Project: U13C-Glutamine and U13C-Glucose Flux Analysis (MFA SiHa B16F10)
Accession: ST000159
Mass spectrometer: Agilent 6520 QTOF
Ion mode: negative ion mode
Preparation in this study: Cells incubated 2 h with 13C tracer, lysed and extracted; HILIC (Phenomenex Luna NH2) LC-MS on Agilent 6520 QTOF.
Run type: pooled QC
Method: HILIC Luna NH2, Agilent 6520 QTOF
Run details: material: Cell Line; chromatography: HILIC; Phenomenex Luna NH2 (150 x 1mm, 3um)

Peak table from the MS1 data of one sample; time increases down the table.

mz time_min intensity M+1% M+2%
317.102 17.65 2.0e3 - -
249.019 17.65 1.4e3 - -
305.087 17.67 3.6e3 - -
176.927 17.67 3.0e3 - -
397.866 17.67 2.8e3 - -
416.270 17.67 1.9e3 - -
137.937 17.67 1.8e3 - -
261.126 17.67 1.7e3 - -
358.881 17.67 1.4e3 - -
304.169 17.67 1.4e3 - -
288.930 17.67 1.2e3 - -
150.940 17.67 1.2e3 - -
362.053 17.69 2.9e3 - -
430.829 17.69 1.2e3 - -
150.944 17.70 1.4e3 - -
146.045 17.72 2.4e3 - -
128.037 17.72 1.9e3 - -
449.291 17.72 1.4e3 42 -
254.907 17.74 2.5e3 - -
233.047 17.74 2.5e3 - -
146.043 17.74 2.3e3 - -
447.275 17.74 1.3e3 - -
233.052 17.79 2.5e3 - -
254.962 17.79 2.3e3 - -
432.264 17.79 1.5e3 - -
273.016 17.79 1.3e3 - -
208.936 17.80 2.9e3 - -
433.288 17.80 1.2e3 - -
416.271 17.82 1.6e3 - -
290.079 17.82 1.4e3 - -
412.825 17.84 1.6e3 - -
304.165 17.84 1.4e3 - -
361.192 17.84 1.2e3 - -
265.150 17.85 2.0e3 - -
318.888 17.85 1.4e3 - -
449.282 17.85 1.3e3 - -
439.878 17.87 1.3e3 - -
262.064 17.89 1.8e3 - -
288.918 17.89 1.7e3 - -
246.064 17.90 1.6e3 - -
